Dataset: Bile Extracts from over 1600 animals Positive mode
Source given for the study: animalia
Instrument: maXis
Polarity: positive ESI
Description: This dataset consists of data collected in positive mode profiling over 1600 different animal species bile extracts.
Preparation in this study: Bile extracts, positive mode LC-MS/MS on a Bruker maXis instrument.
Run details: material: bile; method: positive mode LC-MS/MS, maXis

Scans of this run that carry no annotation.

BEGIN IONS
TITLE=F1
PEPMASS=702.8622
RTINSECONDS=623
125.0029 4
158.9628 17
184.0730 100
185.0788 6
226.9524 65
294.9394 5
362.9266 7
END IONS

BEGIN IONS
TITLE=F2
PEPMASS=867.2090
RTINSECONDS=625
158.9644 1
226.9505 7
239.0963 1
355.0690 1
357.0566 1
839.1899 2
840.1789 2
841.1494 1
865.1742 1
867.2083 100
END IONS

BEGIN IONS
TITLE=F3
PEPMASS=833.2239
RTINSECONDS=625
184.0722 7
216.9273 5
218.9234 8
225.0486 3
226.9500 15
356.0665 3
829.5504 3
831.1099 3
831.1985 20
833.2227 100
END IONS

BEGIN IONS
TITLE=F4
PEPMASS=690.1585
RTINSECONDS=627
167.0540 5
225.0415 5
239.0952 6
241.0922 5
359.0264 7
360.0221 6
361.0266 11
362.0267 5
431.0856 5
690.1586 100
END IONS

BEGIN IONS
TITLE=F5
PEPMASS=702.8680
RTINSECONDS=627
158.9660 29
184.0316 6
184.0722 100
185.0782 8
226.9496 87
294.9423 5
362.9352 5
430.9174 6
END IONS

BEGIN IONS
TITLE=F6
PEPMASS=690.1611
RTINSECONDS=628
225.0453 9
239.0945 8
241.0919 7
301.0580 7
357.0678 9
359.0275 10
360.0248 8
361.0267 14
362.0281 10
690.1611 100
END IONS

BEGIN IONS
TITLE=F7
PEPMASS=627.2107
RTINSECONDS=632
135.0029 10
158.9671 23
200.9391 11
216.9224 45
226.9495 34
264.2642 10
299.1647 9
301.1057 32
301.1388 100
302.1400 31
END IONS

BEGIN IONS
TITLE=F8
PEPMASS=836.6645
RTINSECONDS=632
158.9594 12
216.9199 8
226.9509 67
294.9379 11
362.9179 15
430.9111 21
833.2050 24
834.2122 21
834.2300 22
836.6579 100
END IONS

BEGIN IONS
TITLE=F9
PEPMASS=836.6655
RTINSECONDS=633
158.9618 15
226.9524 100
294.9076 5
294.9409 15
362.9222 29
430.9079 20
833.2012 24
834.0901 5
834.2201 33
836.6631 63
END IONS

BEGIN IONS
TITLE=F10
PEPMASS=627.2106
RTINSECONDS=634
158.9559 16
158.9663 20
200.9492 11
216.9207 35
226.9508 50
264.2703 7
301.0640 7
301.1395 100
340.3553 7
349.0540 19
END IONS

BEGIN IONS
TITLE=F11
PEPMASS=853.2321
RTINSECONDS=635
135.0007 6
216.9274 7
223.0652 7
226.9518 20
669.5053 6
784.4977 16
785.4847 9
850.2420 9
851.2455 12
853.2269 100
END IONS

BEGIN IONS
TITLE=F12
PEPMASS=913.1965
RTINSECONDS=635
158.9641 14
216.9185 12
226.9472 55
270.9765 14
299.0519 8
355.0620 13
359.0275 12
360.0181 8
430.9027 7
913.2020 100
END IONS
